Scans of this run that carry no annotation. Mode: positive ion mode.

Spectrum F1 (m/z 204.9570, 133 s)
mz = 87.0441,90.9767,105.0335,149.0235,149.0298,187.0454,187.0581,187.0819,187.1071
Intensity = 100.0,49.1,4.3,12.8,2.1,3.1,2.5,3.8,4.1

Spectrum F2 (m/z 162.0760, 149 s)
mz = 60.0446,72.0444,84.0445,84.9597,88.0394,102.0550,102.9703,112.0756,116.0706,130.0498,130.0864,134.0350,139.0007,144.0326,144.0655,144.1022,152.0461,162.0762
Intensity = 18.3,25.5,68.5,33.9,20.1,93.4,11.7,24.9,57.6,23.7,100.0,20.0,30.8,24.7,44.1,16.8,19.0,88.9

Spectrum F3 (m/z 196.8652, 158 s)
mz = 57.0702,80.9479,82.9450,84.9597,95.0857,97.0078,99.0805,109.1013,121.1016,123.0804,123.1172,137.1326,141.0913,151.1490,153.0166,161.0296,179.0686,179.1051
Intensity = 3.7,100.0,6.9,2.4,3.6,2.8,4.0,3.8,2.5,4.5,3.6,3.0,6.0,2.3,3.2,2.6,2.6,5.4

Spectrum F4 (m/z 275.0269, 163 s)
mz = 80.9480,139.0157,158.9968,167.0817,177.0076,200.0795,201.0875,211.0717,212.0794,213.0874,217.0685,227.1030,228.0743,229.0829,239.1026,240.0868,257.0099,260.1006
Intensity = 88.8,20.6,6.5,12.6,7.0,41.8,6.5,7.0,6.3,11.1,29.2,21.6,11.6,18.4,5.8,8.4,7.8,100.0

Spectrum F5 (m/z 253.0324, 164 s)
mz = 80.9479,82.9449,104.1070,119.0188,145.0347,155.0190,157.0344,173.0298,175.0453,185.0296,197.0065,197.1174,203.0400,215.0165,235.0662,235.1398,239.0168,253.0323
Intensity = 79.9,19.3,6.5,5.9,9.3,13.3,6.2,26.7,8.4,13.7,26.9,5.7,7.0,10.0,16.7,6.2,6.7,100.0

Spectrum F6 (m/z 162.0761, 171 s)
mz = 60.0446,72.0445,84.0445,85.0284,85.0648,88.0394,100.0474,102.0551,112.0758,116.0707,127.0753,130.0501,130.0864,139.0006,144.0657,144.1023,145.0496,162.0761
Intensity = 12.3,16.9,60.6,9.6,12.2,26.3,13.6,68.3,17.7,67.5,11.5,31.3,100.0,10.6,29.4,15.2,13.4,59.6

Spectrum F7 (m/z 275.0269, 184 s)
mz = 80.9479,82.9449,139.0157,156.9542,167.0815,200.0792,201.0870,211.0718,212.0789,213.0871,217.0685,227.1029,228.0740,229.0823,238.9669,239.1030,257.0106,260.1006
Intensity = 100.0,8.9,27.3,7.3,11.2,24.1,8.4,8.7,5.6,6.6,26.5,18.6,7.9,17.5,6.1,6.8,7.8,96.1

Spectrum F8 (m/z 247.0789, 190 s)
mz = 73.9379,82.9450,131.0187,155.0186,157.0347,161.0295,173.0296,175.0452,185.0293,187.0450,187.0580,191.0403,206.0621,220.0552,228.9794,233.0504,247.0792
Intensity = 1.9,23.3,2.3,3.1,3.7,7.9,12.6,2.5,3.0,4.0,5.5,6.4,2.2,2.4,3.1,2.8,100.0

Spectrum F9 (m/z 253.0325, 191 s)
mz = 80.9480,82.9450,95.0856,98.9841,105.1104,145.0349,155.0192,157.0348,161.0299,173.0299,174.9224,175.0457,185.0299,197.0065,199.0451,235.0661,239.0168,253.0324
Intensity = 64.3,26.0,5.5,7.2,5.2,7.5,9.0,10.1,6.2,15.5,5.4,6.1,13.9,16.3,5.3,7.8,5.9,100.0

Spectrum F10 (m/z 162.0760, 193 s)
mz = 60.0448,72.0445,84.0445,85.0650,88.0393,100.0476,102.0551,112.0757,116.0708,118.0865,127.0756,130.0499,130.0864,144.0333,144.0658,144.1021,145.0497,162.0764
Intensity = 14.3,16.4,51.3,11.8,19.6,13.0,96.7,20.8,57.9,15.1,14.7,24.4,100.0,10.3,35.7,21.6,10.0,57.3

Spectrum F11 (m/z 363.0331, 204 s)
mz = 80.9479,82.9449,156.9391,187.0582,196.8573,198.8624,198.9654,220.9415,251.0469,270.9861,271.1179,302.9995,305.0844,313.9563,330.1327,363.0334
Intensity = 3.3,1.3,0.5,0.7,0.5,0.7,1.4,0.8,0.7,5.7,1.2,0.5,1.5,0.6,0.6,100.0

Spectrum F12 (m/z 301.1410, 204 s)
mz = 70.0032,80.1096,80.9480,82.9450,91.9640,123.9344,175.0452,216.0571,234.9536,239.0164,301.1405
Intensity = 4.5,4.0,18.1,8.0,3.8,4.3,4.8,5.1,4.4,4.8,100.0

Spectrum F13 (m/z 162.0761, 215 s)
mz = 60.0446,68.0496,72.0446,84.0444,88.0394,99.0441,100.0475,102.0551,112.0759,116.0707,118.0862,130.0500,130.0864,144.0332,144.0658,144.1020,145.0495,162.0761
Intensity = 13.4,9.5,13.8,48.2,17.9,9.4,16.6,77.0,25.2,54.6,9.3,30.4,100.0,8.2,36.0,11.2,8.0,53.8

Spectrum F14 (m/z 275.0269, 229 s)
mz = 80.9479,139.0156,156.9543,164.9298,167.0816,200.0794,201.0872,211.0718,212.0797,213.0870,215.1028,217.0682,227.1026,228.0743,229.0820,239.1019,257.0094,260.1005
Intensity = 81.6,20.7,7.4,5.2,15.2,36.4,7.6,8.6,5.4,11.9,6.0,26.2,12.3,8.5,12.4,5.5,5.6,100.0

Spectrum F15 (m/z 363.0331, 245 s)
mz = 80.9480,82.9451,187.0572,198.8629,198.9650,201.0734,217.0683,217.2386,251.0454,269.1139,270.9861,271.1183,298.1053,305.0842,331.0992,334.0946,348.1435,363.0333
Intensity = 2.9,1.3,0.8,0.6,1.1,0.7,1.1,2.0,0.9,0.6,4.6,1.4,0.6,2.4,1.0,0.6,0.6,100.0

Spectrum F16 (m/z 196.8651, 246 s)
mz = 57.0703,65.0388,80.9480,82.9451,93.0336,95.0856,105.0336,109.1014,111.0441,123.0807,129.0105,137.1327,141.0912,161.1326,178.9469,179.1062,179.1434
Intensity = 2.9,2.1,100.0,4.7,2.5,4.8,2.3,4.6,2.0,4.8,2.7,2.0,4.7,2.6,7.2,3.6,3.5

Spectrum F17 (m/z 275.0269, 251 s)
mz = 80.9479,82.9449,139.0157,156.9543,158.9966,167.0817,200.0793,201.0874,211.0714,212.0794,213.0878,215.1032,217.0687,227.1026,228.0744,229.0818,257.0101,260.1006
Intensity = 85.1,6.9,18.4,5.9,7.8,14.5,31.0,8.0,7.0,6.9,9.8,5.5,17.6,20.3,11.6,11.7,7.6,100.0

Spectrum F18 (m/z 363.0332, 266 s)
mz = 80.9480,82.9449,163.0617,168.9421,187.0576,198.8620,198.9644,201.0733,217.2405,251.0474,269.1135,270.9861,271.1175,298.1091,305.0845,330.1344,331.0997,363.0334
Intensity = 2.3,1.3,0.6,0.6,1.2,0.7,0.8,1.0,2.1,0.8,0.6,4.0,0.6,0.6,2.3,0.6,0.9,100.0

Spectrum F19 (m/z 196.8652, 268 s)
mz = 57.0702,80.9098,80.9480,81.0701,82.9450,93.0336,95.0856,109.1013,121.1013,123.0804,123.1165,141.0912,151.1489,178.9472,179.1430
Intensity = 2.7,2.9,100.0,2.5,2.7,2.1,4.9,5.5,2.5,3.5,2.5,4.7,2.5,5.8,2.1

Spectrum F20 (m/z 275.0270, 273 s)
mz = 80.9480,82.9450,139.0157,156.9544,167.0816,177.0076,198.0766,200.0791,212.0796,213.0872,217.0687,227.1030,228.0740,229.0824,238.9670,239.1034,257.0100,260.1006
Intensity = 76.7,6.8,23.5,6.2,18.6,6.8,6.9,30.7,8.3,9.0,24.9,15.5,7.9,15.4,6.3,6.9,9.6,100.0

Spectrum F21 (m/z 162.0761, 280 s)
mz = 60.0446,68.0496,72.0444,84.0445,85.0648,88.0394,100.0475,102.0551,112.0758,116.0707,118.0861,127.0755,130.0502,130.0864,144.0656,144.1023,145.0498,162.0760
Intensity = 13.3,9.1,15.1,58.6,16.4,31.9,18.7,86.5,18.9,53.3,8.8,11.9,26.5,100.0,35.0,15.0,11.6,64.6

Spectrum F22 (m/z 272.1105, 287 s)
mz = 51.0300,75.9637,80.9480,85.0286,93.0547,97.0281,127.0388,145.0495,146.9901,182.0148,239.0249,245.0495,254.0351,272.1107
Intensity = 3.2,3.8,7.0,5.1,4.2,5.3,3.7,3.9,3.9,3.3,3.5,3.5,6.2,100.0

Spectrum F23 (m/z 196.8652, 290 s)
mz = 57.0702,65.0388,80.9479,81.0701,82.9450,95.0856,109.1013,123.0806,123.1169,129.0103,141.0912,169.0493,178.9473,179.1063,179.1432
Intensity = 4.4,2.3,100.0,2.0,3.5,3.7,4.1,3.7,2.2,3.9,7.4,2.0,7.5,3.4,3.2

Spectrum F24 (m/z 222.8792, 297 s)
mz = 103.0390,149.0235,151.0007,161.0448,164.9207,173.0302,177.0548,204.8748,209.0059
Intensity = 3.7,50.7,2.3,3.3,100.0,4.8,19.1,3.6,2.7

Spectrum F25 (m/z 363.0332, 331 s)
mz = 80.9479,82.9449,170.9060,172.2234,187.0580,198.9650,201.0733,217.0675,269.1137,270.9864,271.1188,305.0837,306.2426,330.1320,331.1002,340.1427,363.0335
Intensity = 2.8,1.6,0.5,0.6,1.3,1.1,1.2,0.8,0.9,4.5,0.7,2.0,0.5,1.2,0.9,0.5,100.0

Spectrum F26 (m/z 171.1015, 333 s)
mz = 55.0546,69.0700,83.0856,93.0700,95.0856,97.0649,97.1013,107.0856,111.0442,111.0806,125.0599,125.0963,125.1326,135.1169,153.0163,153.0911,153.1276,171.0995
Intensity = 22.6,88.1,47.1,28.9,23.4,42.2,23.7,39.6,35.3,39.7,35.2,73.6,40.9,40.0,23.3,57.1,42.0,100.0

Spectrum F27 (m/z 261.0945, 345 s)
mz = 80.9480,82.9449,153.0737,161.0295,164.9299,172.0426,175.0452,187.0453,202.0948,203.0524,211.1076,215.1113,216.1019,229.1188,243.0303,246.0841,246.1101,261.0959
Intensity = 52.6,40.5,5.7,3.9,5.5,8.5,4.0,7.8,3.9,5.0,3.7,14.3,4.0,3.7,4.4,4.1,11.8,100.0

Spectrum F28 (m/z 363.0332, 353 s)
mz = 50.9019,80.9479,82.9451,94.1324,187.0582,200.9763,201.0736,203.0527,217.0691,217.2316,251.0460,270.9859,271.1187,304.1601,305.0842,330.1321,345.1120,363.0335
Intensity = 0.6,2.5,1.4,0.6,1.0,0.7,1.4,1.0,1.2,2.0,1.0,4.0,1.2,0.7,1.9,1.0,0.7,100.0

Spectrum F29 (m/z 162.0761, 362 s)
mz = 60.0446,68.0496,72.0445,84.0445,85.0648,88.0395,99.0441,100.0475,102.0550,112.0758,116.0707,127.0755,130.0501,130.0864,139.0009,144.0656,144.1020,162.0761
Intensity = 12.3,9.0,16.8,54.3,9.5,17.0,13.7,18.8,90.0,22.9,50.0,11.5,29.6,100.0,13.3,34.0,14.1,60.0

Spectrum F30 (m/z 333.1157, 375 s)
mz = 53.9989,77.9025,80.9476,86.9834,111.0436,128.0696,187.0567,217.0688,275.0736,284.2094,301.0892,315.0061,333.1137
Intensity = 2.3,2.8,9.0,2.6,2.6,2.7,4.0,11.5,3.3,2.7,2.6,3.0,100.0

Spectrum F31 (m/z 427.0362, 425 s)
mz = 126.0551,138.0550,203.0791,212.0556,223.1080,239.1032,241.1188,244.0818,253.1188,257.0775,269.1134,271.1291,285.1091,299.1245,300.1318,409.1219,409.1616,427.0365
Intensity = 2.1,1.8,1.8,2.7,1.7,2.3,2.2,1.8,2.1,1.8,36.7,18.8,3.3,6.0,2.2,2.5,2.0,100.0

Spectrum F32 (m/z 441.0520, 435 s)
mz = 168.0658,211.0711,223.1081,226.0714,227.1028,237.0874,241.1187,253.1192,258.0977,267.1339,271.0932,283.1291,285.1447,297.1447,299.1241,313.1396,314.1475,441.0520
Intensity = 1.8,2.1,3.3,2.7,1.6,1.7,1.9,2.3,2.4,2.2,2.6,42.6,23.4,2.6,3.6,7.5,2.3,100.0

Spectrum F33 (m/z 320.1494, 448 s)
mz = 114.0914,130.0865,136.0761,206.0500,230.1540,246.0766,256.1339,258.1486,274.1076,274.1440,284.1279,302.0998,302.1204,302.1398,302.1732,303.0981,303.1344,320.1475
Intensity = 6.7,2.4,1.8,4.4,7.2,1.8,1.9,4.1,2.2,1.8,2.0,5.5,4.4,7.8,2.9,2.0,2.7,100.0

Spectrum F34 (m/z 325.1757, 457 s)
mz = 108.0809,124.0759,136.0759,153.1024,155.0704,173.0964,218.1179,230.1180,247.1444,250.1441,262.1076,278.1390,279.1353,293.1134,307.1304,307.1646,308.1128,325.1741
Intensity = 7.0,13.5,100.0,86.6,17.6,9.5,25.0,6.5,9.3,19.8,6.6,67.2,10.7,10.4,35.8,21.5,10.1,93.8

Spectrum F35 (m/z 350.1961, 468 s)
mz = 161.0710,195.0768,203.0816,222.1492,245.0925,263.1030,286.1078,288.1429,291.0978,304.1186,314.1029,332.1136,332.1296,332.1513,332.1865,333.1085,333.1458,350.1963
Intensity = 2.3,1.4,4.0,5.1,4.4,24.5,1.2,11.9,1.6,1.5,1.4,3.1,3.9,3.1,3.2,1.4,1.9,100.0

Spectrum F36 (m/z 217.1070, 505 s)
mz = 69.0700,81.0699,83.0492,86.0966,89.0598,95.0856,101.0598,111.0442,111.1169,123.0806,129.0547,144.0809,146.1177,155.0704,173.0811,181.0860,199.0968,217.1073
Intensity = 29.9,8.6,7.8,7.2,15.7,6.1,11.3,41.4,43.6,6.7,22.2,15.1,15.7,78.7,100.0,6.5,17.5,93.4

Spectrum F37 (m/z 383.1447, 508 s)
mz = 245.0811,257.1172,259.0964,273.1120,287.0908,291.0851,301.1071,319.0810,319.1166,329.1019,337.0912,347.1109,351.1204,365.0844,365.1269,365.1312,366.1172,383.1450
Intensity = 18.2,18.8,27.7,22.6,21.9,18.7,33.7,29.4,48.1,18.1,26.4,41.3,34.7,32.8,41.4,39.8,19.1,100.0

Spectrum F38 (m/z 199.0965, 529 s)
mz = 69.0700,83.0856,93.0700,95.0492,107.0855,111.0807,111.1169,121.0649,121.1013,123.0804,135.0806,139.0755,149.0599,153.0911,163.0755,167.0704,181.0860,199.0966
Intensity = 86.6,25.1,31.6,14.7,16.3,14.3,100.0,54.2,14.1,16.6,47.3,25.7,37.7,34.9,39.9,14.1,46.1,40.0

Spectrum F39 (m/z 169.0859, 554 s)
mz = 81.0700,93.0700,95.0493,95.0856,105.0700,107.0856,109.0649,109.1013,111.0442,123.0805,123.1169,127.0756,133.1013,141.0911,151.0392,151.0755,151.1119,169.0861
Intensity = 39.9,27.1,9.8,30.3,10.4,97.0,100.0,36.0,37.6,49.5,44.9,10.2,20.4,16.0,12.6,47.8,48.6,51.1

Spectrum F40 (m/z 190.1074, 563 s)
mz = 67.0545,71.0493,85.0649,95.0493,113.0598,123.0442,127.0755,141.0547,155.0704,155.1068,159.0654,162.0553,162.0912,172.0871,173.0811
Intensity = 2.2,2.6,12.3,7.6,18.0,49.6,60.7,15.3,59.1,2.1,39.7,2.8,2.3,3.5,100.0

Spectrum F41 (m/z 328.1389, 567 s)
mz = 98.9841,222.1129,232.0974,254.1753,264.1233,265.1072,268.1186,282.0969,282.1345,292.1190,293.1020,296.1135,310.0926,310.1280,310.1652,311.1126,311.1486,328.1349
Intensity = 24.0,10.7,10.9,19.0,17.2,14.1,15.7,12.4,13.5,16.3,11.1,27.2,20.7,42.1,12.0,26.6,10.8,100.0

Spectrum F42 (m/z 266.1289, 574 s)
mz = 139.0386,178.0861,195.0919,202.0860,204.1020,206.0813,206.1169,220.0967,220.1328,224.0912,234.0395,234.0764,234.1126,238.1066,248.0546,248.0915,248.1281,266.1279
Intensity = 1.0,1.1,18.9,1.1,1.1,3.8,2.3,3.7,1.2,1.1,2.4,3.5,6.8,1.7,1.9,10.3,8.0,100.0

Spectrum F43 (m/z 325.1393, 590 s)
mz = 201.0911,208.0972,219.1016,233.0809,233.1171,243.1018,247.1092,261.1118,275.1030,279.0857,279.1225,289.1058,293.1134,307.0797,307.1153,307.1294,308.1130,325.1425
Intensity = 12.5,16.5,13.7,15.5,12.9,12.7,13.9,26.7,86.5,15.4,13.9,16.4,49.2,15.0,12.8,35.2,14.0,100.0

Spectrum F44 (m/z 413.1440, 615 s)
mz = 217.0860,229.0862,243.1017,271.0967,289.1072,299.0919,303.1226,317.1011,331.1175,335.1125,349.0914,349.1276,359.1118,367.1024,377.1216,395.0966,395.1352,413.1415
Intensity = 52.6,49.6,57.9,48.9,50.3,52.5,63.0,68.7,72.9,51.5,49.0,87.0,49.0,46.4,100.0,48.0,89.3,57.9

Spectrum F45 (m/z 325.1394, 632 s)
mz = 173.0961,177.0911,201.0910,205.0859,208.0289,219.1022,233.1172,243.1015,247.0964,261.1116,275.1039,279.1204,289.1060,293.1146,307.1169,307.1308,308.1128,325.1434
Intensity = 23.2,21.9,27.0,23.2,36.7,26.5,25.8,26.1,25.5,48.0,29.7,33.7,35.2,38.5,42.8,36.1,20.9,100.0

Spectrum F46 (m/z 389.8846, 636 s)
mz = 91.0543,217.9594,245.9538,372.8582,389.8845
Intensity = 2.6,2.6,80.2,100.0,8.5

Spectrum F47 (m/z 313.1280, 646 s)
mz = 147.0806,175.0756,189.0916,193.0862,203.1067,207.1021,217.0860,221.0815,231.1020,235.0966,245.1861,249.1122,259.0967,267.1228,277.1070,295.0822,295.1177,313.1237
Intensity = 41.0,37.9,48.5,42.3,45.6,50.4,59.0,41.4,51.7,67.7,73.8,80.2,38.9,58.5,66.8,48.2,89.2,100.0

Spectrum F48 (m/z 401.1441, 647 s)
mz = 86.0964,201.0906,215.1065,217.0863,231.1017,245.0812,263.0913,273.1124,277.1068,287.0917,291.0861,291.1228,305.1016,319.1181,333.0967,337.0907,337.1269,365.1223
Intensity = 62.0,41.6,45.7,52.0,41.7,46.9,44.3,40.7,63.9,52.6,43.0,46.0,80.5,77.4,42.5,49.4,87.9,100.0

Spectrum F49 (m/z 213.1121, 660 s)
mz = 69.0700,93.0700,107.0855,109.0649,121.1013,135.0805,139.0754,149.0961,153.0547,153.0910,155.0704,163.0754,167.0702,167.1068,177.0911,181.0498,195.1017,213.1123
Intensity = 23.6,27.1,53.5,28.2,25.0,62.7,30.3,49.0,57.3,51.0,34.4,35.8,29.8,34.0,87.2,26.8,100.0,56.3

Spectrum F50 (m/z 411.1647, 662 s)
mz = 215.1065,243.1013,259.0962,273.1122,287.0909,301.1064,315.0857,329.1011,329.1364,333.0956,347.1111,347.1460,365.1208,375.1063,375.1430,379.1522,393.1146,393.1599
Intensity = 38.9,49.8,47.1,46.3,47.6,49.1,42.2,56.3,43.2,57.7,87.8,41.7,57.6,72.4,43.5,53.1,100.0,54.8

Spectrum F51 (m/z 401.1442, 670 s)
mz = 86.0964,159.0804,213.0909,216.1015,217.0858,231.1010,273.1119,277.1063,287.0911,305.1023,319.1172,323.0763,323.1110,337.0909,337.1281,347.1121,351.1068,365.1219
Intensity = 74.5,61.6,63.0,99.9,72.9,75.7,58.6,79.2,64.1,93.8,100.0,60.7,80.9,69.3,74.7,57.9,70.7,92.8

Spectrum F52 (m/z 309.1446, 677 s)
mz = 120.0809,136.0759,175.0757,180.1021,192.1020,203.0707,203.1068,217.0862,217.1223,231.1020,245.1177,263.0918,263.1281,273.1116,277.1193,291.1230,292.1180,309.1472
Intensity = 56.7,25.0,14.5,50.1,33.4,14.8,20.9,16.0,15.4,18.4,25.0,18.1,21.0,15.5,26.8,27.0,24.3,100.0

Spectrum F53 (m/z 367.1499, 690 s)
mz = 203.1063,215.1071,229.1223,243.1017,247.0961,257.1171,261.1124,271.0958,275.1268,285.1124,289.1057,303.1219,321.1316,331.1167,335.1263,349.0908,349.1293,367.1497
Intensity = 31.4,42.9,30.8,55.2,32.3,41.4,50.2,42.0,39.9,51.6,44.8,74.1,63.4,65.5,74.3,33.9,80.0,100.0

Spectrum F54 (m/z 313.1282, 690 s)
mz = 109.0650,141.0735,169.0860,189.0913,203.0707,203.1069,207.1017,217.0854,221.0811,221.1175,231.1019,235.0969,249.1125,263.0910,267.1230,277.1072,295.1173,313.1253
Intensity = 39.5,65.9,48.1,64.8,40.1,46.6,50.6,58.9,40.2,40.4,44.4,77.6,90.1,45.5,71.4,80.7,100.0,54.4

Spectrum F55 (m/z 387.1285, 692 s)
mz = 86.0965,147.0918,159.0807,201.0912,205.0859,217.0863,235.0970,245.0810,263.0922,273.1117,277.1068,291.0864,291.1226,305.1013,309.0970,323.1122,337.0912,351.1074
Intensity = 60.5,100.0,51.6,54.0,61.7,59.9,61.4,62.3,59.0,49.5,52.0,83.3,49.4,59.9,87.3,94.3,65.0,78.4

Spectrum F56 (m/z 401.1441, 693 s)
mz = 86.0965,189.0912,231.1017,259.0962,263.0915,273.1125,277.1077,287.0920,291.0861,305.1016,309.0961,319.1177,323.1116,333.0971,337.1279,351.1074,365.1223,383.1305
Intensity = 68.0,58.3,56.0,83.8,62.8,52.9,85.5,62.3,56.0,100.0,53.1,73.3,97.0,68.5,90.9,52.9,82.8,62.4

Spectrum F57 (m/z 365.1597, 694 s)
mz = 213.0910,215.1068,227.1069,231.1017,255.1016,259.0961,273.1107,287.0902,301.1064,301.1431,319.1164,329.1014,329.1372,333.1079,333.1452,347.1096,347.1500,347.1610
Intensity = 63.1,41.6,47.2,52.5,40.7,49.6,63.1,53.8,89.9,65.5,99.7,56.2,51.4,47.8,90.9,100.0,69.4,46.4

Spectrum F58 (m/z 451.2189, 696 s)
mz = 120.0810,143.0817,180.1021,215.7921,226.1184,254.1140,272.1242,327.1220,369.1334,373.1285,387.1085,387.1448,405.1164,415.1407,419.1424,433.1162,433.1550,433.2036
Intensity = 60.8,36.6,100.0,51.4,43.7,96.8,49.4,48.0,47.8,41.3,40.1,65.7,45.7,53.8,58.3,55.9,92.6,43.6

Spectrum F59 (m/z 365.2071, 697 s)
mz = 213.0910,227.1067,231.1017,245.1176,255.1015,259.0961,273.1114,287.1262,301.1065,301.1428,319.1165,329.1016,329.1371,333.1077,333.1458,347.1138,347.1505,365.2074
Intensity = 6.2,7.0,5.9,6.0,6.4,8.0,10.8,5.8,11.5,9.2,14.7,7.9,8.9,6.3,11.3,13.7,11.6,100.0

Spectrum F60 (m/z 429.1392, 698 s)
mz = 86.0966,216.1665,245.0811,247.0966,259.0973,287.0916,291.0858,291.1227,305.1010,319.1166,333.0975,351.1057,359.0286,365.1224,375.1433,379.1002,393.1165,411.1244
Intensity = 77.8,70.9,51.3,53.7,78.1,58.7,58.4,50.9,56.4,54.7,78.6,75.5,87.7,83.9,51.4,71.4,100.0,60.0

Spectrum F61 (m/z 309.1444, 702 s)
mz = 189.0914,203.0706,203.1069,204.0898,217.0862,217.1225,231.1020,236.1159,245.1172,249.0755,263.0921,263.1266,267.1344,273.1121,277.1193,291.0847,291.1232,309.1468
Intensity = 12.1,13.8,13.1,10.2,13.2,13.5,14.0,17.1,16.5,10.3,12.7,14.2,13.0,12.7,18.5,10.6,22.1,100.0

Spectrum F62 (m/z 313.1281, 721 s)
mz = 147.0806,175.0753,189.0912,193.0859,203.1067,207.1017,217.0862,221.1172,231.1016,235.0967,249.1123,253.1070,263.0911,267.1226,277.1072,281.1015,295.1174,313.1262
Intensity = 40.7,57.5,71.1,49.1,42.4,57.8,76.0,55.1,43.8,100.0,88.9,47.4,63.8,59.2,60.3,43.4,95.0,59.8

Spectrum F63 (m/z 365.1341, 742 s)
mz = 164.0709,213.0910,229.1225,259.0964,259.1085,259.1320,273.1119,277.1196,287.1271,301.1049,301.1434,319.1150,319.1548,329.1387,333.1461,347.1139,347.1504,365.1341
Intensity = 12.0,11.6,10.5,12.7,15.6,10.3,16.4,14.3,14.7,13.8,18.8,18.7,12.5,13.9,14.0,21.0,20.5,100.0

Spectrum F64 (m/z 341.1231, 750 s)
mz = 189.0913,217.0861,231.1017,235.0967,245.0812,245.1175,249.1123,263.0917,277.1070,281.1018,291.0865,295.1176,305.1025,305.1378,309.0959,323.1122,323.1478,341.1185
Intensity = 56.9,80.1,58.2,63.1,55.3,57.8,53.7,100.0,81.5,63.7,56.3,76.9,58.4,54.8,55.2,99.4,67.1,51.7

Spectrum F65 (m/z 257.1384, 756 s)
mz = 101.0598,109.0649,111.0441,111.0805,113.0597,151.0756,151.1119,161.0961,175.1119,179.0705,179.1068,189.0911,193.1225,197.0810,211.1331,221.1174,225.0761,239.1283
Intensity = 30.9,18.5,30.1,31.0,47.8,18.3,19.5,26.2,28.2,22.0,23.1,100.0,62.2,26.7,24.9,55.1,25.6,41.4

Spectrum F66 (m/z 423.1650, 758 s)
mz = 285.1113,299.1273,313.1424,317.1015,327.0872,327.1218,331.1153,341.1387,345.1340,359.1111,359.1484,377.1226,377.1585,387.1074,387.1436,391.1505,405.1187,405.1576
Intensity = 46.3,59.1,35.0,39.7,36.6,62.6,37.9,47.4,51.6,62.7,62.6,46.9,52.4,35.9,71.8,60.4,64.6,100.0

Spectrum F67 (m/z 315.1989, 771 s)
mz = 95.0856,105.0699,109.0649,109.1013,119.0858,123.0804,143.0162,165.0911,169.0861,177.0916,189.1643,219.1024,237.1131,265.1075,279.1226,287.0558,297.1329,315.1988
Intensity = 9.0,5.6,7.5,6.2,6.8,6.4,8.4,6.5,14.6,5.1,8.0,6.7,6.3,7.5,5.2,6.1,5.7,100.0

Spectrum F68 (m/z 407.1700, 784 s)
mz = 241.0858,269.1176,283.1331,297.1118,301.1054,311.1275,315.1209,329.1014,329.1371,343.1166,343.1542,361.1270,361.1639,371.1490,379.1508,389.1240,389.1601,407.1754
Intensity = 36.8,51.9,43.4,39.9,41.8,37.8,52.4,39.7,43.5,45.9,70.6,61.7,38.8,57.4,94.4,69.3,85.9,100.0

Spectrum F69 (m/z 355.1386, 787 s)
mz = 189.0913,203.1068,217.0862,231.1019,235.0968,245.1174,249.1129,259.0971,263.1281,277.1075,291.1227,305.1024,309.1329,319.1183,319.1534,323.1104,337.1276,355.1340
Intensity = 51.2,74.6,65.2,87.5,49.0,50.7,72.6,78.6,50.8,97.3,87.5,67.7,72.3,55.1,50.2,52.2,100.0,63.5

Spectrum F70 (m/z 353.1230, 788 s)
mz = 201.0911,229.0865,229.1226,247.0968,257.1174,261.1116,275.0913,275.1274,289.1063,289.1435,293.1010,307.1171,307.1534,317.1382,321.0959,335.1121,335.1482,353.1201
Intensity = 50.6,50.3,61.8,63.0,44.1,50.7,67.5,62.8,52.4,66.5,45.7,56.4,52.2,64.1,46.1,67.0,100.0,67.0

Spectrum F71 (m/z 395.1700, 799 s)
mz = 229.1225,257.1170,271.0964,271.1328,289.1076,299.1279,303.1224,313.1438,317.1016,317.1369,331.1168,331.1535,335.1118,349.1272,349.1630,359.1486,377.1216,377.1585
Intensity = 72.0,69.1,65.4,72.2,60.5,85.9,69.3,66.4,83.1,72.4,67.3,100.0,69.6,81.7,58.6,98.6,92.4,99.5

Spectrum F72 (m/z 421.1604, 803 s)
mz = 251.0823,255.1019,269.1175,283.1335,297.1117,311.1266,315.1222,325.1196,327.1351,329.1376,343.1310,343.1546,357.1308,375.1432,385.1386,389.1248,403.1488,403.1771
Intensity = 12.8,14.6,14.3,14.6,15.8,13.2,15.9,87.5,12.6,15.7,100.0,13.0,16.4,19.1,47.8,13.9,94.2,16.3

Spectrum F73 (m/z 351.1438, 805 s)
mz = 199.1119,203.1069,217.0863,227.1067,231.1017,245.1174,259.0963,259.1329,273.1118,287.1279,291.1217,305.1383,315.1230,315.1592,319.1291,333.1327,333.1679,351.1409
Intensity = 29.5,29.2,28.8,39.4,31.4,51.5,31.2,37.3,52.5,54.2,43.9,72.3,35.7,28.4,37.4,87.2,45.5,100.0

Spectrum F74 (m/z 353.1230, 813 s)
mz = 201.0911,215.1068,229.1225,247.0968,257.1171,261.1121,275.0914,275.1278,289.1069,289.1437,293.1018,293.1371,307.1175,307.1535,317.1387,335.1125,335.1479,353.1198
Intensity = 43.1,51.9,54.1,55.4,45.8,55.9,67.5,74.0,47.7,68.4,46.8,45.4,65.5,50.3,61.7,50.9,100.0,65.3

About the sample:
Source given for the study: environmental samples
Preparation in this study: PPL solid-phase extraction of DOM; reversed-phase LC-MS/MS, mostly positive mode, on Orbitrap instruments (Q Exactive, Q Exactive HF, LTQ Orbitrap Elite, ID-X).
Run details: material: algae extract 15% in marine DOM; method: laboratory 24; extract: PPL solid-phase extraction
Title: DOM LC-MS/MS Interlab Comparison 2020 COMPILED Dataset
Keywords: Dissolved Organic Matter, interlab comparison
